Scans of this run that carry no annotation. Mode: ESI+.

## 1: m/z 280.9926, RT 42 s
57.071 | 2
84.960 | 13
112.896 | 5
149.023 | 2
150.026 | 4
216.951 | 9
234.961 | 18
236.031 | 5
239.031 | 10
253.055 | 100

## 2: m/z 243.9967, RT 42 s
70.066 | 41
79.110 | 5
112.036 | 6
136.996 | 6
155.067 | 6
171.109 | 11
172.093 | 6
173.077 | 51
174.078 | 11
183.061 | 85
184.063 | 12
189.119 | 11
192.986 | 9
201.072 | 100
202.056 | 7
202.073 | 38
203.071 | 8
215.100 | 70
216.083 | 6
218.982 | 6
219.984 | 37
220.981 | 48
221.931 | 10
225.083 | 80
226.084 | 36
231.740 | 6
233.109 | 20
234.113 | 7

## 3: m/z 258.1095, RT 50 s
60.082 | 6
86.097 | 14
98.985 | 2
104.107 | 100
105.111 | 3
125.000 | 16
184.074 | 6
258.110 | 33

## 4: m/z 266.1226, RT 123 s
57.071 | 3
69.071 | 3
80.946 | 8
81.071 | 3
95.086 | 3
98.956 | 3
109.101 | 2
115.971 | 2
116.966 | 39
142.982 | 21
156.001 | 7
156.997 | 100
157.998 | 6
158.977 | 3
159.013 | 3
183.014 | 3
185.029 | 7
197.029 | 24
199.044 | 48
201.061 | 4
203.103 | 3
240.094 | 3
241.091 | 87
242.093 | 7
243.107 | 57
244.109 | 6
257.124 | 4
266.123 | 25

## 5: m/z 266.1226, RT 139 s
55.935 | 3
57.071 | 3
67.055 | 3
69.070 | 3
80.946 | 10
81.070 | 4
89.060 | 3
95.086 | 3
98.956 | 4
116.966 | 46
141.066 | 4
142.982 | 19
156.002 | 5
156.997 | 100
158.977 | 12
183.014 | 3
185.029 | 10
197.029 | 26
199.044 | 41
201.061 | 3
203.103 | 9
240.093 | 4
241.091 | 77
242.093 | 4
243.107 | 56
244.108 | 4
257.123 | 8
266.122 | 21

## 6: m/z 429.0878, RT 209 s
65.044 | 4
73.047 | 12
91.058 | 37
146.060 | 100
149.046 | 5
167.056 | 19
221.784 | 5
359.029 | 23
362.286 | 6
429.088 | 35

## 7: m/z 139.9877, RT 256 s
55.055 | 3
56.966 | 5
57.936 | 28
67.055 | 3
67.936 | 3
69.034 | 4
69.071 | 3
70.066 | 3
72.938 | 2
80.946 | 8
81.070 | 4
93.070 | 3
94.066 | 4
95.050 | 4
95.086 | 5
97.065 | 4
98.956 | 3
98.962 | 5
98.985 | 13
99.081 | 2
100.025 | 4
112.040 | 3
112.077 | 3
116.973 | 100
118.035 | 2
121.029 | 2
130.989 | 9

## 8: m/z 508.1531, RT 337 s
93.028 | 2
149.972 | 2
297.090 | 8
312.115 | 5
331.077 | 31
332.078 | 3
346.101 | 100
347.104 | 12
460.709 | 2
508.154 | 88

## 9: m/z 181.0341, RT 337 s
55.055 | 40
56.058 | 4
71.991 | 28
73.987 | 29
98.060 | 4
114.037 | 95
115.041 | 11
116.033 | 100
116.972 | 13
117.037 | 10
118.069 | 2
119.053 | 12
120.065 | 2
121.048 | 13
136.076 | 5
139.988 | 7
164.071 | 7

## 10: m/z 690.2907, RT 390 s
196.099 | 1
197.071 | 2
197.108 | 5
211.087 | 1
212.095 | 3
225.102 | 12
227.118 | 6
236.094 | 1
253.098 | 1
269.129 | 8
271.107 | 3
287.140 | 2
300.114 | 3
301.123 | 4
314.093 | 2
316.111 | 2
316.146 | 5
328.108 | 6
329.115 | 13
342.125 | 1
344.139 | 61
345.145 | 5
386.150 | 45
386.200 | 2
387.152 | 5
404.160 | 16
690.292 | 100

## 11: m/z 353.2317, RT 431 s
55.055 | 11
57.034 | 14
59.050 | 10
67.055 | 22
69.071 | 10
71.050 | 38
79.055 | 21
81.070 | 49
91.055 | 24
93.070 | 23
95.086 | 20
101.060 | 10
105.070 | 11
107.086 | 10
109.065 | 12
109.101 | 11
113.097 | 14
119.085 | 17
121.101 | 5
123.081 | 6
131.086 | 6
133.101 | 10
137.096 | 12
149.096 | 11
247.168 | 11
260.208 | 19
279.194 | 5
353.231 | 100

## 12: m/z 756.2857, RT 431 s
182.096 | 3
184.100 | 2
199.124 | 9
209.108 | 2
210.092 | 7
212.094 | 3
224.093 | 2
225.103 | 7
227.118 | 36
251.119 | 2
267.112 | 2
268.145 | 2
269.128 | 30
271.108 | 2
272.116 | 2
280.143 | 2
287.139 | 26
334.118 | 13
366.145 | 2
378.146 | 7
380.160 | 3
390.147 | 6
408.155 | 7
410.136 | 7
426.164 | 19
428.141 | 2
452.144 | 3
756.286 | 100

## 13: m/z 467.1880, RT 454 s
55.055 | 5
65.006 | 3
69.071 | 17
114.038 | 5
137.120 | 4
170.100 | 19
234.098 | 100
235.102 | 4

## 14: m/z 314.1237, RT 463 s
55.055 | 10
71.991 | 24
114.037 | 100
115.041 | 2
314.125 | 4

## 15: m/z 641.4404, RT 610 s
55.055 | 16
67.055 | 22
69.071 | 9
79.055 | 27
81.070 | 53
83.086 | 11
91.055 | 22
93.070 | 22
95.086 | 16
105.070 | 23
107.050 | 8
107.086 | 16
109.065 | 26
119.086 | 20
121.065 | 7
121.101 | 10
131.086 | 12
133.102 | 13
145.101 | 10
147.117 | 14
149.096 | 7
257.190 | 7
275.200 | 64
349.237 | 39
581.278 | 11
623.430 | 83
624.435 | 14
641.438 | 100

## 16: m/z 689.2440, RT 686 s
160.959 | 2
186.074 | 2
199.188 | 2
201.010 | 2
398.136 | 2
400.158 | 3
413.161 | 3
414.169 | 2
427.177 | 6
455.174 | 7
458.158 | 2
543.227 | 3
571.218 | 37
572.221 | 9
601.231 | 2
602.237 | 6
616.220 | 2
629.223 | 23
630.225 | 14
657.219 | 14
658.222 | 3
689.245 | 100

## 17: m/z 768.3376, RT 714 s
71.081 | 3
116.141 | 2
130.065 | 75
231.065 | 3
352.749 | 3
369.998 | 3
391.092 | 2
455.443 | 3
561.250 | 5
562.255 | 3
621.269 | 37
622.275 | 4
765.680 | 3
768.338 | 100

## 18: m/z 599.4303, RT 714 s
55.019 | 19
55.055 | 15
67.055 | 35
69.071 | 17
79.055 | 42
81.070 | 40
91.055 | 29
93.070 | 35
95.050 | 11
95.086 | 25
97.065 | 23
105.070 | 24
107.086 | 24
109.102 | 11
117.070 | 12
119.086 | 16
121.101 | 17
131.086 | 17
133.101 | 13
145.101 | 16
149.096 | 17
159.117 | 10
275.200 | 20
307.227 | 42
349.238 | 19
581.420 | 97
582.422 | 20
599.428 | 100

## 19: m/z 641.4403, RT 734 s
55.055 | 25
67.055 | 37
69.070 | 18
79.055 | 39
81.070 | 73
83.086 | 15
91.055 | 36
93.070 | 37
95.050 | 10
95.086 | 25
105.070 | 37
107.050 | 8
107.086 | 30
109.065 | 30
109.102 | 8
119.086 | 27
121.101 | 17
131.086 | 24
133.101 | 9
145.101 | 19
147.117 | 9
149.097 | 10
163.112 | 7
275.200 | 85
349.237 | 38
623.430 | 100
624.429 | 17
641.436 | 84

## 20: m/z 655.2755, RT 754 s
67.055 | 2
79.055 | 1
81.071 | 5
93.070 | 2
133.102 | 1
211.124 | 1
223.122 | 1
224.131 | 3
225.139 | 2
237.139 | 2
239.154 | 2
265.137 | 1
507.242 | 1
525.249 | 36
525.324 | 1
526.252 | 6
535.232 | 3
543.370 | 1
550.230 | 1
553.245 | 7
567.257 | 9
568.261 | 4
585.269 | 16
586.273 | 2
595.255 | 1
627.281 | 20
628.284 | 4
655.275 | 100

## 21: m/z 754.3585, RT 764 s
130.065 | 25
163.015 | 2
170.796 | 2
250.092 | 1
267.053 | 1
405.167 | 2
406.396 | 2
407.232 | 2
408.229 | 2
521.257 | 3
581.275 | 14
607.293 | 5
618.196 | 2
754.359 | 100

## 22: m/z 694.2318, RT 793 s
67.055 | 2
79.055 | 2
81.071 | 3
95.086 | 2
263.768 | 2
275.200 | 4
350.904 | 2
569.156 | 2
589.193 | 19
616.199 | 16
617.190 | 3
644.187 | 8
676.223 | 100
677.225 | 23
694.232 | 19

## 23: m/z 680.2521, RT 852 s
53.987 | 1
103.059 | 1
112.132 | 2
132.912 | 1
239.279 | 2
328.992 | 2
405.207 | 2
458.209 | 11
502.233 | 3
519.283 | 2
543.234 | 2
544.248 | 3
571.235 | 3
662.246 | 2
680.252 | 100

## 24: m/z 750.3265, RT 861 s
130.065 | 22
264.063 | 3
553.032 | 3
621.208 | 3
633.263 | 16
690.300 | 6
690.729 | 4
750.327 | 100

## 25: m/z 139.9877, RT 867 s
55.907 | 3
57.936 | 27
69.034 | 6
81.071 | 3
97.076 | 4
98.060 | 4
98.985 | 54
99.056 | 4
116.972 | 100
130.988 | 5
139.988 | 7

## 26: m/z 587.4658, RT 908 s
55.055 | 9
67.055 | 11
69.070 | 14
81.070 | 12
91.055 | 13
93.070 | 12
95.086 | 13
105.070 | 15
107.086 | 8
119.086 | 9
121.101 | 8
135.117 | 9
171.117 | 9
223.003 | 8
232.964 | 7
259.206 | 9
268.088 | 8
305.867 | 8
311.256 | 16
577.055 | 10
587.464 | 100

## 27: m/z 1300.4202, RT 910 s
433.237 | 5
547.270 | 7
607.291 | 100
608.294 | 13
694.137 | 13
695.139 | 2

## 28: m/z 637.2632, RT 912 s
196.839 | 5
213.068 | 5
235.087 | 5
253.134 | 10
351.099 | 12
369.108 | 10
637.263 | 100

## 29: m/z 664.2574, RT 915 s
78.062 | 1
115.942 | 1
316.354 | 1
383.705 | 1
459.218 | 1
491.192 | 1
547.267 | 1
577.226 | 7
604.236 | 12
605.240 | 3
606.286 | 3
637.249 | 7
638.245 | 1
664.258 | 100

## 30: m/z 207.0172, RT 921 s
84.946 | 4
115.964 | 100
116.972 | 26
129.980 | 12
133.975 | 38
156.991 | 8
165.991 | 7
184.001 | 21
207.018 | 2

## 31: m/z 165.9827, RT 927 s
83.061 | 3
83.931 | 4
84.045 | 4
85.006 | 3
96.117 | 3
124.087 | 100
125.072 | 3
125.082 | 3
125.090 | 3
125.965 | 3
125.973 | 3
134.977 | 2
138.845 | 3
142.967 | 33

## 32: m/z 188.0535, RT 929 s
50.014 | 1
55.055 | 1
64.928 | 1
83.086 | 1
88.022 | 8
93.058 | 26
94.061 | 1
103.135 | 1
106.066 | 8
106.905 | 12
107.068 | 3
107.874 | 1
119.027 | 1
123.965 | 5
123.973 | 1
146.980 | 1
147.931 | 7
165.890 | 1
165.941 | 3
170.043 | 3
173.085 | 1
188.054 | 100

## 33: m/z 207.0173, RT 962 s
115.964 | 100
116.973 | 24
129.980 | 6
133.975 | 38
156.991 | 5
165.990 | 3
184.001 | 31

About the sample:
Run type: pooled QC
Dataset: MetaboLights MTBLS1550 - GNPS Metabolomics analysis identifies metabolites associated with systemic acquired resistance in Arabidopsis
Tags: GNPS Metabolomics MetaboLights
